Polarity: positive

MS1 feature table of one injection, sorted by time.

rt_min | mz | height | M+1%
3.02 | 100.113 | 6.5e3 | -
3.02 | 280.094 | 3.1e3 | -
3.02 | 239.966 | 1.0e4 | -
3.02 | 783.356 | 8.4e3 | -
3.02 | 257.979 | 8.2e3 | -
3.02 | 266.214 | 3.3e3 | -
3.02 | 173.929 | 2.7e3 | -
3.02 | 779.556 | 2.6e3 | -
3.03 | 779.760 | 2.4e3 | -
3.03 | 783.853 | 1.7e4 | 74
3.03 | 535.557 | 6.3e3 | 81
3.03 | 608.383 | 4.9e3 | 27
3.03 | 652.029 | 4.4e3 | 105
3.03 | 522.906 | 2.6e3 | -
3.04 | 129.979 | 3.2e3 | -
3.04 | 168.023 | 2.7e3 | -
3.04 | 694.372 | 2.4e3 | 108
3.05 | 147.033 | 2.6e3 | -
3.05 | 257.975 | 8.1e3 | -
3.05 | 418.729 | 4.8e3 | 50
3.05 | 236.073 | 2.5e3 | -
3.06 | 270.208 | 2.8e3 | -
3.07 | 220.023 | 2.8e3 | -
3.08 | 818.879 | 2.9e3 | 86
3.09 | 556.988 | 3.1e3 | 99
3.09 | 242.002 | 2.3e3 | -
3.09 | 652.407 | 3.3e3 | 31
3.10 | 326.066 | 2.8e3 | -
3.10 | 236.995 | 2.7e3 | -
3.10 | 271.920 | 2.6e3 | -
3.10 | 249.918 | 2.3e3 | -
3.12 | 497.212 | 6.5e3 | 79
3.12 | 257.979 | 7.8e3 | -
3.12 | 218.974 | 2.9e3 | -
3.12 | 745.310 | 2.6e3 | 83
3.13 | 513.811 | 2.7e3 | -
3.13 | 422.550 | 2.4e3 | -
3.14 | 273.166 | 1.7e4 | 13
3.14 | 251.175 | 3.6e3 | -
3.15 | 229.139 | 1.3e4 | 13
3.15 | 217.107 | 6.7e3 | -
3.15 | 241.995 | 2.5e3 | -
3.16 | 271.916 | 3.1e3 | -
3.16 | 256.954 | 3.0e3 | -
3.16 | 173.081 | 3.0e3 | -
3.16 | 904.883 | 2.6e3 | 85
3.16 | 260.185 | 3.0e3 | -
3.16 | 245.914 | 2.6e3 | -
3.17 | 358.713 | 5.2e3 | 37
3.17 | 460.254 | 3.1e3 | -
3.18 | 241.105 | 7.6e3 | -
3.19 | 195.962 | 2.5e3 | -
3.20 | 147.037 | 2.5e3 | -
3.21 | 282.907 | 3.9e3 | -
3.21 | 188.069 | 3.0e3 | -
3.22 | 430.242 | 1.3e4 | 22
3.22 | 271.117 | 4.3e3 | -
3.22 | 271.913 | 2.5e3 | -
3.22 | 167.549 | 3.2e3 | -
3.23 | 145.006 | 2.6e3 | -
3.24 | 218.977 | 2.5e3 | -
3.24 | 241.995 | 2.3e3 | -
3.25 | 169.046 | 6.7e3 | -
3.25 | 645.593 | 2.5e3 | -
3.25 | 301.075 | 2.4e3 | -
3.25 | 645.341 | 2.3e3 | 93
3.25 | 487.988 | 2.3e3 | -
3.26 | 450.039 | 1.5e4 | 16
3.26 | 215.050 | 1.4e4 | -
3.26 | 472.019 | 7.0e3 | 20
3.26 | 367.041 | 5.0e3 | -
3.26 | 411.003 | 4.9e3 | 18
3.26 | 232.169 | 2.3e3 | -
3.26 | 347.086 | 6.4e3 | 21
3.26 | 118.065 | 6.1e3 | -
3.26 | 622.344 | 3.5e3 | 69
3.26 | 445.085 | 2.9e3 | -
3.27 | 259.199 | 1.1e4 | 15
3.27 | 676.593 | 3.0e3 | -
3.27 | 567.295 | 2.5e3 | 67
3.27 | 676.350 | 2.4e3 | -
3.28 | 676.842 | 2.4e3 | -
3.28 | 271.920 | 2.4e3 | -
3.28 | 553.780 | 6.9e3 | 38
3.28 | 553.529 | 6.2e3 | 79
3.28 | 145.001 | 2.4e3 | -
3.29 | 203.063 | 8.0e3 | -
3.29 | 737.702 | 3.8e3 | 105
3.30 | 768.004 | 3.3e3 | -
3.30 | 236.999 | 3.1e3 | -
3.30 | 793.434 | 2.8e3 | 133
3.30 | 256.168 | 2.4e3 | -
3.30 | 282.903 | 3.8e3 | -
3.30 | 315.079 | 3.6e3 | -
3.31 | 255.942 | 1.8e4 | -
3.31 | 315.074 | 3.5e3 | -
3.31 | 713.223 | 3.3e3 | -
3.31 | 767.776 | 3.0e3 | -
3.31 | 199.188 | 4.0e3 | -
3.31 | 700.856 | 2.8e3 | 84
3.32 | 819.049 | 7.2e3 | -
3.32 | 744.680 | 5.5e3 | -
3.32 | 744.864 | 4.4e3 | -
3.32 | 910.050 | 3.3e3 | -
3.32 | 976.444 | 3.2e3 | 34
3.32 | 910.156 | 2.8e3 | -
3.32 | 831.841 | 2.8e3 | -
3.32 | 732.587 | 2.6e3 | 71
3.32 | 976.779 | 2.4e3 | 89
3.32 | 285.131 | 6.4e3 | -
3.32 | 909.935 | 3.5e3 | -
3.32 | 369.145 | 3.4e3 | -
3.32 | 910.166 | 3.0e3 | -
3.32 | 953.076 | 2.8e3 | -
3.32 | 219.899 | 2.4e3 | -
3.33 | 779.612 | 1.9e4 | -
3.33 | 714.809 | 1.3e4 | -
3.33 | 766.778 | 1.3e4 | -
3.33 | 650.978 | 1.1e4 | -
3.33 | 779.794 | 1.1e4 | -
3.33 | 857.671 | 9.7e3 | -
3.33 | 766.934 | 8.9e3 | -
3.33 | 952.520 | 8.3e3 | -
3.33 | 906.009 | 7.6e3 | -
3.33 | 712.220 | 6.8e3 | -
3.33 | 952.852 | 5.8e3 | -
3.33 | 996.509 | 5.1e3 | -
3.33 | 857.872 | 4.5e3 | -
3.33 | 712.369 | 4.4e3 | 48
3.33 | 651.288 | 4.2e3 | -
3.33 | 767.086 | 4.1e3 | -
3.33 | 247.086 | 2.5e3 | -
3.33 | 910.278 | 2.3e3 | -
3.33 | 846.068 | 1.9e4 | -
3.33 | 857.368 | 1.4e4 | -
3.33 | 830.593 | 1.1e4 | -
3.33 | 714.895 | 9.9e3 | -
3.33 | 185.114 | 8.7e3 | -
3.33 | 939.738 | 8.6e3 | -
3.33 | 905.918 | 7.6e3 | -
3.33 | 659.749 | 7.4e3 | -
3.33 | 830.756 | 7.4e3 | -
3.33 | 659.904 | 5.6e3 | -
3.33 | 715.060 | 4.4e3 | -
3.33 | 952.293 | 4.3e3 | 224
3.33 | 906.281 | 4.1e3 | -
3.33 | 780.071 | 3.2e3 | -
3.33 | 850.063 | 2.5e3 | -
3.34 | 845.963 | 1.8e4 | -
3.34 | 714.644 | 1.6e4 | -
3.34 | 857.473 | 1.3e4 | -
3.34 | 846.268 | 1.2e4 | -
3.34 | 939.847 | 1.1e4 | -
3.34 | 651.132 | 9.1e3 | -
3.34 | 659.828 | 8.1e3 | -
3.34 | 705.559 | 7.8e3 | -
3.34 | 846.369 | 7.3e3 | -
3.34 | 952.408 | 6.5e3 | 117
3.34 | 664.675 | 5.3e3 | -
3.34 | 769.704 | 4.9e3 | -
3.34 | 996.615 | 4.2e3 | -
3.34 | 664.811 | 3.8e3 | -
3.34 | 846.570 | 3.0e3 | -
3.34 | 996.814 | 2.7e3 | -
3.34 | 713.952 | 2.3e3 | -
3.34 | 769.518 | 1.2e4 | -
3.34 | 906.097 | 7.4e3 | -
3.34 | 664.611 | 5.1e3 | -
3.34 | 846.465 | 4.7e3 | -
3.34 | 939.627 | 4.4e3 | -
3.34 | 772.604 | 3.8e3 | -
3.34 | 849.760 | 3.0e3 | -
3.34 | 664.879 | 2.8e3 | -
3.35 | 715.146 | 2.6e3 | -
3.35 | 271.913 | 2.5e3 | -
3.35 | 241.149 | 2.6e3 | -
3.36 | 240.150 | 1.4e4 | -
3.36 | 819.245 | 2.4e3 | -
3.37 | 257.135 | 3.9e3 | -
3.37 | 940.407 | 3.5e3 | -
3.37 | 628.597 | 3.1e3 | 85
3.37 | 942.392 | 1.7e4 | 80
3.37 | 939.954 | 1.2e4 | -
3.37 | 940.066 | 1.2e4 | -
3.37 | 940.179 | 9.3e3 | -
3.37 | 594.544 | 6.3e3 | 37
3.37 | 940.296 | 6.2e3 | -
3.37 | 961.372 | 3.2e3 | -
3.37 | 944.407 | 2.7e3 | -
3.37 | 767.163 | 2.5e3 | -
3.37 | 481.440 | 2.4e3 | -
3.38 | 641.248 | 7.5e3 | 96
3.38 | 887.838 | 5.5e3 | -
3.38 | 594.295 | 4.8e3 | 96
3.38 | 282.907 | 3.6e3 | -
3.38 | 792.054 | 2.9e3 | 111
3.38 | 888.112 | 2.5e3 | -
3.38 | 481.187 | 2.5e3 | -
3.38 | 653.894 | 2.3e3 | 86
3.38 | 998.687 | 1.1e4 | -
3.38 | 341.132 | 2.8e3 | -
3.39 | 998.566 | 1.0e4 | -
3.39 | 726.912 | 3.0e3 | -
3.39 | 219.896 | 2.8e3 | -
3.39 | 998.812 | 8.8e3 | -
3.39 | 999.309 | 2.4e3 | -
3.40 | 999.502 | 3.4e3 | -
3.40 | 220.023 | 2.6e3 | -
3.40 | 941.178 | 2.4e3 | -
3.41 | 940.939 | 4.0e3 | 31
3.41 | 941.238 | 2.4e3 | -
3.41 | 940.822 | 3.3e3 | -
3.41 | 744.673 | 2.9e3 | -
3.43 | 203.063 | 8.7e3 | -
3.43 | 256.951 | 3.1e3 | -
3.44 | 805.385 | 2.6e3 | -
3.44 | 873.945 | 2.4e3 | 71
3.45 | 218.977 | 2.6e3 | -
3.46 | 256.954 | 3.1e3 | -
3.46 | 236.073 | 2.7e3 | -
3.46 | 271.920 | 2.3e3 | -
3.46 | 257.975 | 6.9e3 | -
3.46 | 760.584 | 2.9e3 | -
3.47 | 724.002 | 2.9e3 | -
3.48 | 775.426 | 6.3e3 | -
3.48 | 723.731 | 5.2e3 | -
3.48 | 775.571 | 4.3e3 | -
3.48 | 245.914 | 2.5e3 | -
3.48 | 835.151 | 5.2e3 | 33
3.48 | 775.712 | 3.9e3 | -
3.48 | 720.791 | 3.2e3 | 96
3.48 | 835.383 | 3.1e3 | -
3.49 | 304.248 | 9.6e3 | -
3.49 | 257.979 | 6.7e3 | -
3.49 | 229.139 | 3.6e3 | -
3.49 | 904.583 | 3.7e3 | -
3.50 | 878.343 | 2.5e3 | 79
3.50 | 239.966 | 1.0e4 | -
3.50 | 331.209 | 8.7e3 | -
3.50 | 245.920 | 2.6e3 | -
3.50 | 241.995 | 2.5e3 | -
3.51 | 272.933 | 9.5e3 | -
3.51 | 183.079 | 2.8e3 | -
3.51 | 236.168 | 2.7e3 | -
3.52 | 316.054 | 1.4e4 | -
3.52 | 280.098 | 6.5e3 | -
3.52 | 100.112 | 4.5e3 | -
3.52 | 361.870 | 2.8e3 | -
3.52 | 200.939 | 2.4e3 | -
3.52 | 185.022 | 7.1e3 | -
3.52 | 169.045 | 6.0e3 | -
3.53 | 255.945 | 2.0e4 | -
3.53 | 98.983 | 3.1e3 | -
3.53 | 282.907 | 3.7e3 | -
3.53 | 203.033 | 2.4e3 | -
3.54 | 679.353 | 3.1e3 | -
3.54 | 193.130 | 2.4e3 | -
3.55 | 298.039 | 2.9e3 | -
3.55 | 712.045 | 8.0e3 | 138
3.56 | 678.566 | 3.0e3 | -
3.56 | 245.914 | 2.6e3 | -
3.56 | 629.793 | 3.1e3 | 61
3.56 | 678.775 | 2.7e3 | -
3.57 | 648.765 | 5.9e3 | 64
3.57 | 147.034 | 2.5e3 | -
3.57 | 255.219 | 3.3e3 | -
3.57 | 218.974 | 2.9e3 | -
3.58 | 209.201 | 3.0e3 | -
3.59 | 761.604 | 2.7e3 | -
3.60 | 255.942 | 1.6e4 | -
3.60 | 695.879 | 1.1e4 | 73
3.60 | 714.857 | 5.3e3 | 84
3.60 | 970.424 | 4.9e3 | 96
3.60 | 706.869 | 4.8e3 | 80
3.60 | 613.344 | 3.8e3 | 68
3.60 | 477.239 | 3.5e3 | 62
3.60 | 659.934 | 2.5e3 | 101
3.61 | 703.574 | 3.2e3 | -
3.61 | 236.168 | 4.8e3 | -
3.61 | 894.647 | 2.3e3 | 93
3.62 | 760.588 | 4.8e3 | -
3.62 | 149.059 | 1.4e4 | 11
3.62 | 217.101 | 6.5e3 | -
3.62 | 295.049 | 4.1e3 | -
3.62 | 512.196 | 2.4e3 | -
3.63 | 199.129 | 5.1e3 | -
3.63 | 236.999 | 3.2e3 | -
3.63 | 646.577 | 3.5e3 | 44
3.64 | 257.979 | 6.0e3 | -
3.64 | 312.153 | 4.0e3 | -
3.64 | 249.915 | 2.5e3 | -
3.64 | 145.003 | 2.3e3 | -
3.65 | 234.203 | 5.9e3 | -
3.65 | 234.206 | 6.6e3 | -
3.65 | 768.254 | 5.6e3 | 99
3.65 | 921.900 | 5.3e3 | -
3.65 | 922.300 | 3.3e3 | -
3.65 | 768.083 | 2.7e3 | 222
3.65 | 922.504 | 2.4e3 | -
3.65 | 921.506 | 2.3e3 | -
3.66 | 922.099 | 5.2e3 | -
3.66 | 921.698 | 3.7e3 | -
3.66 | 255.945 | 1.8e4 | -
3.66 | 257.975 | 6.6e3 | -
3.66 | 282.907 | 3.8e3 | -
3.67 | 218.151 | 4.4e3 | -
3.67 | 371.264 | 2.3e3 | -
3.68 | 743.728 | 2.3e3 | -
3.68 | 239.966 | 1.0e4 | -
3.68 | 884.682 | 8.7e3 | -
3.68 | 737.401 | 8.3e3 | -
3.68 | 884.881 | 7.0e3 | -
3.68 | 884.478 | 7.0e3 | 21
3.68 | 737.235 | 6.1e3 | 114
3.68 | 885.078 | 5.0e3 | -
3.68 | 737.734 | 4.6e3 | -
3.68 | 737.070 | 3.0e3 | 50
3.68 | 885.279 | 2.9e3 | -
3.69 | 884.675 | 7.6e3 | -
3.71 | 761.592 | 2.7e3 | -
3.72 | 904.164 | 3.1e3 | -
3.72 | 903.909 | 2.9e3 | 71
3.72 | 298.043 | 2.7e3 | -
3.72 | 913.656 | 3.3e3 | -
3.73 | 272.933 | 9.5e3 | -
3.73 | 913.403 | 3.2e3 | 96
3.73 | 257.979 | 6.8e3 | -
3.73 | 591.318 | 3.0e3 | -
3.73 | 249.915 | 2.5e3 | -
3.74 | 274.965 | 3.2e3 | -
3.75 | 337.226 | 9.6e3 | -
3.75 | 168.023 | 2.7e3 | -
3.75 | 256.954 | 3.6e3 | -
3.75 | 891.035 | 3.2e3 | -
3.75 | 742.702 | 2.6e3 | 79
3.75 | 891.240 | 2.4e3 | -
3.76 | 326.084 | 3.0e3 | -
3.76 | 255.942 | 1.8e4 | -
3.76 | 264.121 | 5.5e3 | -
3.76 | 56.966 | 2.3e3 | -
3.77 | 256.951 | 2.8e3 | -
3.77 | 765.738 | 2.8e3 | -
3.77 | 301.075 | 2.7e3 | -
3.77 | 245.914 | 2.6e3 | -
3.77 | 761.745 | 2.1e4 | 116
3.77 | 768.238 | 5.8e3 | 77
3.78 | 914.495 | 1.9e4 | -
3.78 | 762.248 | 1.8e4 | -
3.78 | 914.692 | 9.3e3 | -
3.78 | 913.691 | 8.4e3 | -
3.78 | 921.884 | 5.5e3 | -
3.78 | 921.677 | 5.5e3 | -
3.78 | 921.477 | 4.2e3 | -
3.78 | 922.081 | 3.5e3 | -
3.78 | 918.690 | 2.7e3 | -
3.78 | 734.576 | 2.3e3 | -
3.78 | 761.580 | 1.1e4 | 56
3.78 | 282.903 | 4.0e3 | -
3.78 | 918.482 | 2.9e3 | -
3.79 | 768.073 | 4.5e3 | 118
3.79 | 765.579 | 3.0e3 | 78
3.79 | 922.284 | 2.5e3 | -
3.79 | 260.925 | 2.5e3 | -
3.79 | 385.146 | 1.4e4 | 15
3.79 | 257.975 | 6.5e3 | -
3.79 | 165.046 | 4.1e3 | -
3.79 | 218.974 | 2.9e3 | -
3.80 | 283.106 | 7.3e3 | -
3.80 | 298.039 | 2.6e3 | -
3.82 | 169.048 | 4.8e3 | -
3.82 | 204.173 | 3.3e3 | -
3.83 | 657.822 | 3.4e3 | 78
3.83 | 676.797 | 4.8e3 | 81
3.84 | 315.176 | 4.0e3 | -
3.84 | 804.626 | 2.3e3 | -
3.84 | 806.562 | 3.4e3 | -
3.84 | 872.601 | 2.5e3 | -
3.86 | 758.567 | 1.2e4 | -
3.86 | 398.763 | 3.7e3 | -
3.86 | 389.251 | 2.3e3 | -
3.86 | 255.945 | 1.6e4 | -
3.86 | 282.903 | 3.3e3 | -
3.86 | 219.896 | 3.2e3 | -
3.87 | 249.918 | 2.4e3 | -
3.87 | 249.915 | 2.5e3 | -
3.89 | 781.557 | 2.8e3 | -
3.90 | 783.566 | 3.3e3 | -
3.91 | 759.571 | 4.8e3 | -
3.91 | 806.565 | 3.9e3 | -
3.91 | 780.550 | 4.9e3 | -
3.92 | 782.564 | 6.8e3 | -
3.93 | 784.581 | 6.0e3 | -
3.93 | 787.599 | 3.2e3 | -
3.93 | 808.582 | 2.7e3 | -
3.94 | 826.662 | 3.1e3 | -
3.94 | 809.580 | 2.6e3 | -
3.94 | 786.598 | 6.6e3 | -
3.94 | 818.926 | 3.5e3 | -
3.94 | 762.590 | 2.3e3 | -
3.96 | 399.768 | 4.2e3 | -
